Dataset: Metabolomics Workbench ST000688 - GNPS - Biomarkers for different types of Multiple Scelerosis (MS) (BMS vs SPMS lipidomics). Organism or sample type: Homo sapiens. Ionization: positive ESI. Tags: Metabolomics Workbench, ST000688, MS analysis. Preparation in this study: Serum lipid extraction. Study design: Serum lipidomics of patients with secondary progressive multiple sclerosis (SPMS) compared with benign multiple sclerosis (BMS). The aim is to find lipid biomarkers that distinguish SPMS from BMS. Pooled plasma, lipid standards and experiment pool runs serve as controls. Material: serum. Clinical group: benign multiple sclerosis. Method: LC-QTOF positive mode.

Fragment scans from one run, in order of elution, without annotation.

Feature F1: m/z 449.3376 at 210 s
59.0621 100
59.0753 13
213.1855 5
431.3487 5
279.2293 4
93.0725 2

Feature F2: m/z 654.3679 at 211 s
637.3042 100
637.3370 45
581.2390 25
654.3642 7
353.1914 4
525.1756 4
581.2821 2
525.2170 1
449.1464 1
337.0261 1

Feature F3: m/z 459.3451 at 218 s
459.3484 100
301.1384 13
399.2971 4
59.0616 2
417.3048 2
353.3189 2
307.2572 1
442.3217 1
179.0810 1

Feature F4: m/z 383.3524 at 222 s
301.1400 100
109.1000 29
365.3381 17
67.0569 9
127.1123 8
323.2926 6
322.9870 6
365.3084 5
239.2393 5
323.2250 4

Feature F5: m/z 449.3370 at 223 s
59.0625 100
449.3363 96
417.3383 6
431.3822 6
389.3382 4
431.3544 3
403.3425 3
375.2751 3
121.1018 2
109.1008 2

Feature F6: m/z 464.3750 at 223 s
74.0971 100
464.3768 97
447.2829 83
423.3256 21
165.0885 14
446.4027 12
446.3612 11
171.1371 10
181.0225 8
184.0698 7

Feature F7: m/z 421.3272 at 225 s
421.3293 100
256.9992 10
403.3162 8
338.9652 6
361.1479 4
326.0339 4
321.1393 4
300.9923 4
344.0503 4
256.9693 3

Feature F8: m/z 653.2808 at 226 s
653.2823 100
597.2186 34
541.1550 15
409.0611 5
329.0944 5
566.4174 2
353.0050 2
597.3029 1
593.3594 1
593.3920 1

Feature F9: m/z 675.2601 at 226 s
675.2629 100
407.1393 9
615.3464 5
615.4236 5
397.2975 2
184.0686 2
673.0698 2
546.3116 1
285.1754 1
602.3712 1

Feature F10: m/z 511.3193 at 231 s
511.3159 100
455.2538 86
175.0144 8
315.1369 8
283.1074 8
227.0461 8
313.1192 6
451.3099 5
399.1956 5
433.3311 4

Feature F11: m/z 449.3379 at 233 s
59.0624 100
417.3392 15
431.3183 11
322.9957 2
59.0848 2
362.2523 2
289.2570 2
125.1031 2
109.1010 1
431.3842 1

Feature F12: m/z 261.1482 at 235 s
98.9757 100
159.0322 44
141.0036 42
99.9788 37
140.0007 33
160.0343 27
201.0603 22
140.9633 20
178.0459 19
159.9978 15

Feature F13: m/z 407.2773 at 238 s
407.2783 100
363.2879 7
286.9751 4
375.2863 4
135.1152 3
389.3705 2
304.9496 2
361.3073 1

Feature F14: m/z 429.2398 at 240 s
429.2393 100
165.0933 3
88.1169 2
317.0822 2
310.2814 2
394.3686 2
369.2522 2
341.1561 2
191.1058 1
118.1205 1

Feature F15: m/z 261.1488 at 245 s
98.9748 100
140.0013 40
201.0264 38
159.0322 34
99.9790 33
141.0045 24
178.0569 23
160.0364 20
201.0641 16
54.9875 13

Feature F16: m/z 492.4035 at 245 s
102.1276 100
475.2958 40
492.4090 27
307.1065 23
363.1679 15
419.2344 12
251.0448 12
100.1135 7
436.2372 6
102.0906 3

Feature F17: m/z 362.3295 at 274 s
362.3295 100
302.1469 2
345.1604 1
120.1016 1
102.0925 1
57.0724 1

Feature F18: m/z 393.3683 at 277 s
149.0233 100
150.0265 93
393.3730 61
151.0282 57
109.1017 48
168.0369 14
167.0341 13
281.1650 13
169.0386 10
67.0564 8

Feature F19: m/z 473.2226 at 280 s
417.1579 100
473.2202 43
361.1918 34
417.2542 19
305.1307 14
147.0199 14
361.0960 9
249.0669 8
305.0323 5
165.0297 5

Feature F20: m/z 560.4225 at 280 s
560.4206 100
88.1129 31
397.2942 3
525.4253 1
231.9812 1
88.0752 1
446.9659 1
542.4734 1
500.4060 1
440.7871 1

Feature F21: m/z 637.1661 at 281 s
581.1031 100
637.1672 82
581.2455 71
621.3112 70
525.1771 34
453.1227 25
509.1943 18
393.0846 14
223.0488 13
337.0212 10

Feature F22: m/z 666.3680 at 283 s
666.3673 100
621.3100 100
509.1842 12
565.2476 8
453.1225 3
433.1520 3
335.1762 3
279.1138 2
643.2892 2
223.0504 2

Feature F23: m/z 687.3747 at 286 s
627.3190 100
645.3282 66
646.2993 29
687.3794 8
184.0725 2

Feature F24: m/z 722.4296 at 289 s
722.4308 100
102.1279 23
621.3098 15
663.4557 4
539.4628 4
509.1859 1
565.2484 1
100.1131 1
184.0726 1
623.3141 1

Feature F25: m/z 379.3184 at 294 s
379.3198 100
214.9535 8
100.1158 7
370.2524 5
258.9637 4
256.9990 3
276.9528 3
216.9686 2
269.9782 2
232.9617 2

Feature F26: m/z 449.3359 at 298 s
59.0629 100
431.3873 13
389.3027 7
431.3458 6
417.3778 5
350.3387 5
184.0698 4
413.3690 3
59.0836 3
135.1195 2

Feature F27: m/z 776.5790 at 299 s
184.0725 100
776.5759 95
717.4337 3

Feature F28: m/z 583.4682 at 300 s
583.4692 100
297.1249 3

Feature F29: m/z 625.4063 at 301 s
625.4087 100
105.0698 12
565.2477 1
59.0622 1

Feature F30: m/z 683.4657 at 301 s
683.4625 100
624.4373 43
623.3195 14
500.4383 12
59.0616 9
264.2682 8
623.4422 6
623.3441 4
500.4514 3
623.4199 2

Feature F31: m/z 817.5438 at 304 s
817.5477 100
219.1739 27
688.3943 26
632.3313 19
744.4595 13
800.5237 10
470.2279 8
576.2726 8
526.2927 6
163.1113 6

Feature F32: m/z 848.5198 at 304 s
848.5204 100
665.4555 15
789.4481 13
830.5837 2
184.0709 1
643.4709 1
665.5089 1
845.7670 1
146.9802 1

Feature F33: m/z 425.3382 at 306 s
425.3389 100
149.0220 9
408.3337 4
383.3630 4
88.1144 3
189.1625 2
177.1624 2
123.1189 1
369.2370 1
131.0837 1

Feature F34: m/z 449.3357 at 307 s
59.0625 100
449.3373 67
431.3868 18

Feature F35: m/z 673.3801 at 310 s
184.0720 100
655.5295 22
578.0661 15
671.4152 11
125.0011 10

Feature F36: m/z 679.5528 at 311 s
679.5533 100
184.0725 23
186.0772 20
185.0765 15
187.0812 6
661.5419 2
188.0813 1
125.0025 1

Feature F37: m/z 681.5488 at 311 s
681.5504 100
622.4764 37
498.4835 22
468.4728 4
492.4749 2
474.4613 2
621.3070 1
516.4957 1
497.4957 1
509.1841 1

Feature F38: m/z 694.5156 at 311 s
694.5157 100
492.4770 13
474.4665 12
664.9772 9
665.4810 6
654.4158 4
493.4780 3
448.7813 3
475.4680 2
280.2659 2

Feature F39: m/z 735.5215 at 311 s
735.5253 100
697.5235 89
638.4478 41
705.5031 34
514.4572 22
706.0015 22
698.5257 21
675.9682 14
677.5478 14
676.4694 13

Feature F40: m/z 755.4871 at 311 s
755.4865 100
697.5220 63
184.0725 55
638.4512 27
185.0755 21
186.0782 12
514.4575 9
572.5099 7
187.0807 3
262.0601 2

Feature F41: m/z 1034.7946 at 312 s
697.5231 100
1034.7882 38
698.5259 21
638.4498 15
514.4601 4
639.4482 2
591.4386 2

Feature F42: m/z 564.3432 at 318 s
564.3405 100
219.1739 96
346.1747 60
260.1638 38
203.1423 3
282.0414 3
303.1732 2
217.1592 2
345.0797 1
244.1374 1

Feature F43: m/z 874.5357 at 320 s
874.5346 100
691.4685 22
815.4595 16
669.4972 2
487.2230 1
814.4769 1

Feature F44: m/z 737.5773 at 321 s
737.5775 100
184.0726 34
540.4731 20
664.4637 10
723.5338 2
500.4813 2
638.4570 1
678.4808 1
125.0014 1
679.5107 1

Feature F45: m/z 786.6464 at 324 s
786.6466 100
184.0729 11
86.0970 6
715.5752 4
198.0880 4
350.1700 1
723.5355 1
727.4224 1
568.3392 1

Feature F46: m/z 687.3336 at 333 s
184.0728 100
670.4210 15
507.4886 13

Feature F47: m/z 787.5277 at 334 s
787.5260 100
184.0730 15
646.4894 5
668.4278 4
444.2132 3
728.4544 2
638.4199 2
784.9988 2
503.2909 2
602.5240 2

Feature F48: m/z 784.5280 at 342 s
184.0726 100
219.1733 88
725.4692 49
601.4775 48
593.4520 13
467.2500 7
185.0761 7
728.4628 6
752.5218 6
146.9793 6

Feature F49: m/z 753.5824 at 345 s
694.4503 100
570.4567 73
753.5853 69
184.0724 54
548.4734 19
569.4536 16
146.9813 13
693.4453 13
751.1134 6
547.4716 4

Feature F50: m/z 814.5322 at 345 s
814.5364 100
631.4684 15
755.4604 13
184.0736 8
756.5514 7
752.5223 1
609.4877 1
146.9815 1
802.5345 1
804.5556 1

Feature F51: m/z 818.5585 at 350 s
818.5667 100
184.0724 33
759.4333 25
635.4404 2
219.1750 2
162.9541 2
756.5463 1
220.1754 1
125.0012 1
815.9014 1

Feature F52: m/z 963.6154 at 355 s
963.6172 100
780.5519 20
184.0726 10
185.0767 1
782.5607 1
186.0771 1

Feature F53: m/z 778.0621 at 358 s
719.4593 100
595.4670 86
184.0723 34
573.4847 19
146.9811 12
776.0267 5

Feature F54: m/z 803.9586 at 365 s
745.4776 100
621.4851 88
184.0733 17
599.5032 14
620.4719 9
146.9817 8
744.4666 8
801.9567 6
619.4711 3
502.3340 2

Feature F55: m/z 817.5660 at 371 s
184.0724 100
806.5665 96
769.4771 20
807.5708 19
645.4830 16
746.5671 12
550.3270 10
758.4775 10
634.4863 10
185.0754 9

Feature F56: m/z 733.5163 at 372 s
184.0732 100
185.0760 23
731.1913 3
124.9997 3
86.0975 1

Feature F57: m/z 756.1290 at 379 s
184.0729 100
185.0772 4
125.0005 3
754.1946 2

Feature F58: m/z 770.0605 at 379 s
581.5397 100
184.0729 71
580.5362 39
759.5711 20
758.5668 16
579.5340 16
770.0557 9
623.5049 6
753.5500 5
598.4897 5

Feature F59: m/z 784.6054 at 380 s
184.0733 100
185.0761 28
186.0776 11
782.0487 4
124.9997 3

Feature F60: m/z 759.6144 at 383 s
184.0723 100
185.0746 31
757.1271 12
124.9997 8
184.9564 8
86.0976 4
497.3412 3
496.3372 2
184.7901 2
576.5026 2

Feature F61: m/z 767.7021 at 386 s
184.0730 100
626.5214 52
185.0761 14
625.5182 4
759.5699 3
758.5677 3
579.5342 3
765.1025 2
124.9999 2

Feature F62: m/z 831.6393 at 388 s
648.5027 100
772.4943 97
184.0727 66
647.4986 15
626.5209 9
771.4888 9
780.5435 7
806.5627 7
146.9805 6
758.5612 5

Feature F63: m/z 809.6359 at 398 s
184.0724 100
185.0748 41
806.9832 11
124.9995 7
86.0972 3
525.3740 2
524.3699 2

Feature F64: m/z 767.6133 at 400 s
626.5224 100
184.0734 88
185.0762 18
625.5184 7
341.3052 6
342.3085 6
765.1039 3
527.3326 3
124.9998 2
526.3298 2

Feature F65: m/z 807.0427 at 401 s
184.0731 100
748.4959 15
624.5036 12
185.0761 11
623.5002 4
747.4919 3
804.9731 3
807.0506 2
602.5229 2
124.9999 2

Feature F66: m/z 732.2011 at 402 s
184.0730 100
185.0759 17
714.5968 3
124.9994 2
730.2499 2

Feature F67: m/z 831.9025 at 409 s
184.0731 100
773.5017 27
649.5145 22
185.0756 10
648.5012 9
772.4945 8
186.0784 8
627.5334 6
810.5945 5
828.9526 3

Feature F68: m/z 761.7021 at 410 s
184.0731 100
185.0753 39
759.1370 11
125.0005 8
184.9579 4
86.0978 4
497.3431 3
496.3399 2
578.5220 2
505.3479 1

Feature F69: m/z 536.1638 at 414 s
536.1663 100
281.0515 94
503.1086 36
299.0617 29
519.1408 26
415.0360 25
326.9657 19
147.0656 14
149.0473 10
344.9813 9

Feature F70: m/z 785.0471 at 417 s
184.0728 100
185.0761 14
782.5666 3
783.0641 3
124.9992 2
760.5812 2
186.0770 1

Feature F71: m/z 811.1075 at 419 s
184.0730 100
185.0757 22
808.9786 6
124.9998 4
86.0977 1

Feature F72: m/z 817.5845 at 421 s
817.5787 100
184.0731 25
185.0755 9
787.6043 9
758.5139 8
506.3595 6
675.4364 4
502.3287 4
125.0000 3
603.5330 3

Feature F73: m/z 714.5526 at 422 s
714.5442 100
337.2746 66
378.2776 32
573.5257 16
551.4984 9
460.2840 6
441.3224 5
280.2989 3
452.3129 3
298.3097 3

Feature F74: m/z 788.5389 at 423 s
184.0730 100
185.0758 54
186.0777 28
786.0698 10
124.9999 5
86.0975 2
526.3780 2

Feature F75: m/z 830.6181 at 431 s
184.0725 100
771.4927 25
647.4979 18
185.0753 12
771.5270 7
827.9820 6
463.3241 5
625.5181 4
747.6035 3
689.5471 3

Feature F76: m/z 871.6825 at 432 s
871.6851 100
813.6196 82
184.0728 20
812.6159 11
800.6138 6
812.5291 6
86.0972 5
185.0766 3
688.5282 3
198.0874 2

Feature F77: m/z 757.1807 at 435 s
184.0730 100
746.6077 6
185.0752 6
739.6070 4
124.9998 3
574.4879 1

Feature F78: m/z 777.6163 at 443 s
777.6159 100
386.2769 18
385.2725 16
184.0721 16
636.5438 10
392.2907 7
734.5214 6
393.2956 5
775.1094 4
185.0769 4

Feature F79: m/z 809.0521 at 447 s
184.0728 100
750.5682 74
749.5631 56
625.5703 43
626.5750 35
750.5106 28
626.5185 20
624.5674 11
185.0760 9
625.5146 8

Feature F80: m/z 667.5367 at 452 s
667.5302 100
339.2891 20
311.2372 11
293.2265 5
649.5222 4
385.2744 3
269.2278 2
227.1784 1
185.1315 1
283.2062 1

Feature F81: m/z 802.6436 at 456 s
184.0731 100
185.0762 22
186.0775 15
640.6235 14
622.6155 6
198.0886 5
784.6670 4
619.4703 4
743.4579 4
795.6360 3

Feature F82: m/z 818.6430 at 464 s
818.6433 100
184.0733 19
759.5257 4
789.0975 3
616.6064 2
760.5800 2
598.5902 2
759.6054 2
186.0787 1
799.6755 1

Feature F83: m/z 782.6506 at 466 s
782.6505 100
184.0725 54
602.5854 25
641.5826 15
264.2688 9
620.5933 9
723.4926 7
604.6011 6
590.5835 4
780.0850 3

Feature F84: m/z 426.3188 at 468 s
426.3190 100
162.9462 24
417.3130 19
264.2675 16
417.8141 7
180.9569 5
184.0714 4
240.0313 3
404.3212 3
265.2720 3

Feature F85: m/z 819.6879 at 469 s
819.6907 100
184.0731 17
760.6199 15
790.1141 7
790.6132 6
636.6273 6
612.6082 5
630.6192 4
626.5833 4
604.6022 4

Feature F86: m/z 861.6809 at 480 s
861.6816 100
802.6083 18
678.6154 10
835.6667 2
831.6469 1
832.1519 1
184.0732 1
776.5986 1
779.6030 1
836.6661 1

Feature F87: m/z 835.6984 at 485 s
776.5951 100
652.6016 54
184.0731 4
832.9719 3

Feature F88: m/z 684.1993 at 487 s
684.2025 100
429.0875 30
341.0167 20
355.0675 14
221.0832 5
359.0265 5
281.0525 5
666.6290 4
295.1028 3
648.6522 3

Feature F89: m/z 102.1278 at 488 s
102.1294 100
60.0475 51
60.0839 38
58.0671 11
74.0978 5
72.0824 2
57.0729 2
61.0658 1
53.0041 1

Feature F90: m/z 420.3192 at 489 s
420.3192 100
411.3121 25
162.9457 12
411.8135 9
264.2689 6
180.9575 5
250.2494 5
171.1388 4
222.0200 4
362.3703 4

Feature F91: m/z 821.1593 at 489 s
821.1587 100
184.0738 11
762.5724 9
791.6183 6
638.5785 5
618.6154 4
619.6167 3
600.6053 3
601.6108 3
792.1246 2

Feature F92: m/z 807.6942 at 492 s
807.6910 100
748.6184 21
624.6246 8
184.0725 7
748.5612 6
624.5683 4
748.4959 1
624.5060 1
185.0757 1
594.6136 1

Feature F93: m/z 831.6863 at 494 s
831.6960 100
184.0732 21
813.6940 3
772.4946 3
648.5057 3
669.6571 2
651.6431 2
185.0759 2
825.6785 2
385.2737 1

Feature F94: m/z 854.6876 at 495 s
854.6850 100
184.0728 10
811.5586 7
795.5891 6
713.5814 2
671.6143 2
185.0755 2
824.6665 1
794.5916 1
674.6617 1

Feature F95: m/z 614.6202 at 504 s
579.5341 100
614.6245 84
264.2683 81
341.3040 18
327.2878 16
313.2741 13
597.5450 5
368.3886 2
555.3754 1

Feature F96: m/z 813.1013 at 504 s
184.0737 100
795.6907 50
794.6873 20
633.6390 14
264.2693 12
632.6356 8
614.6237 5
615.6255 4
651.6562 4
265.2718 4

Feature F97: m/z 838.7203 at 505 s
779.6137 100
655.6206 48
778.6102 12
654.6166 10
835.9828 3

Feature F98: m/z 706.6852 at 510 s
706.6791 100
670.6122 26
647.5469 14
59.0626 14
489.3896 10
184.0716 8
689.5795 7
411.3462 7
517.4205 6
630.6140 6

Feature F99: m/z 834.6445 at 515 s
184.0725 100
359.2581 56
476.3853 52
775.5787 44
775.5246 39
651.5311 30
651.5868 26
805.1381 18
632.6334 18
805.6393 15

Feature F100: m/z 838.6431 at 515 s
779.6130 100
655.6199 48
778.6104 9
654.6158 7
835.9832 3

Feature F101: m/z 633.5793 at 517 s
633.5833 100
615.6245 16
266.2851 6
606.6156 6
263.2551 4
285.2947 3
284.2931 3
264.2581 3
340.3609 2
267.2881 2

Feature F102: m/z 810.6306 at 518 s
184.0722 100
751.5812 79
751.5228 52
627.5861 40
627.5300 40
605.5444 9
750.5817 7
146.9810 7
684.6271 5
363.2907 5

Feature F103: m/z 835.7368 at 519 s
776.5929 100
652.5986 57
184.0720 5
652.6541 4
652.5355 2
776.5304 2

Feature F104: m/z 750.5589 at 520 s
750.5573 100
88.1125 12
733.5838 4
715.5767 4
309.2912 2
663.4597 2
633.6295 2
359.2560 2
311.3126 1
392.2828 1

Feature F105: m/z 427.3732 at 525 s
185.1152 100
264.2671 44
418.3239 34
162.9463 26
315.2508 22
373.2721 22
222.0191 21
184.0703 15
262.9894 14
139.1119 13

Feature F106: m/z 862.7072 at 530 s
862.7078 100
672.6237 11
721.6458 3
780.5449 1
721.4865 1
804.5346 1
361.2709 1
184.0738 1
621.4735 1
387.3072 1

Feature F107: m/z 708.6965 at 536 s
708.6964 100
59.0625 17
411.3488 8
435.3470 6
632.6312 5
409.3333 2
463.3802 2
264.2679 2
603.5308 1
575.4996 1

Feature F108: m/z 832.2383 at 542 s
832.2383 100
355.0685 27
184.0723 10
281.0500 7
773.5046 7
649.5124 6
429.0883 4
221.0828 4
503.1053 4
772.6098 4

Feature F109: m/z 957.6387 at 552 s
957.6427 100
648.5056 85
647.5048 39
940.7123 35
622.4899 28
646.4907 23
679.6167 18
621.4875 13
612.4692 13
645.4876 9

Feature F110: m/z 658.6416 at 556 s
640.6273 100
658.6450 41
360.3509 16
641.6291 8
264.2667 1

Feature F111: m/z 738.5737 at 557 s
738.5788 100
680.6213 33
700.6552 5
80.9483 4
439.3762 3
577.4915 2
438.3635 2
605.5401 2
521.4438 2
465.3777 1

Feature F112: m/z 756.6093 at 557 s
756.6072 100
696.5858 35
337.2413 17
355.2513 9
184.0734 2
397.2895 2
714.5944 1
416.3120 1
636.5292 1
697.4762 1

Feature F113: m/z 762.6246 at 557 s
680.6193 100
467.4084 21
184.0723 18
545.4556 15
517.4240 14
465.3914 13
573.4857 9
463.3768 8
745.6342 7
601.5143 7

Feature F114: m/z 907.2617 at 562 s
907.2595 100
184.0727 15
429.0885 10
430.0886 10
355.0698 9
356.0712 6
221.0832 3
341.0161 2
281.0499 2
640.6287 2

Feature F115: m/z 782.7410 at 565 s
782.7387 100
184.0730 35
264.2686 24
502.4978 22
723.4951 9
599.5015 8
280.2631 2
577.5123 2
236.2381 2
598.4903 2

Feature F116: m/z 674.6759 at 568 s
674.6802 100
264.2686 27
639.6261 10
292.2976 7
278.2819 6
282.2776 5
656.6622 4
296.2915 4
644.6735 3
252.2627 2

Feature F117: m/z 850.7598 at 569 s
850.7615 100
522.5238 45
832.7525 26
505.4263 19
595.4699 19
184.0727 16
833.6580 15
649.5203 14
791.5919 12
577.5197 8

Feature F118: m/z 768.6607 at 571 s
768.6628 100
184.0721 58
751.6332 37
750.7417 29
477.4402 14
533.4346 13
151.0764 10
191.1068 8
627.5306 6
732.7519 6
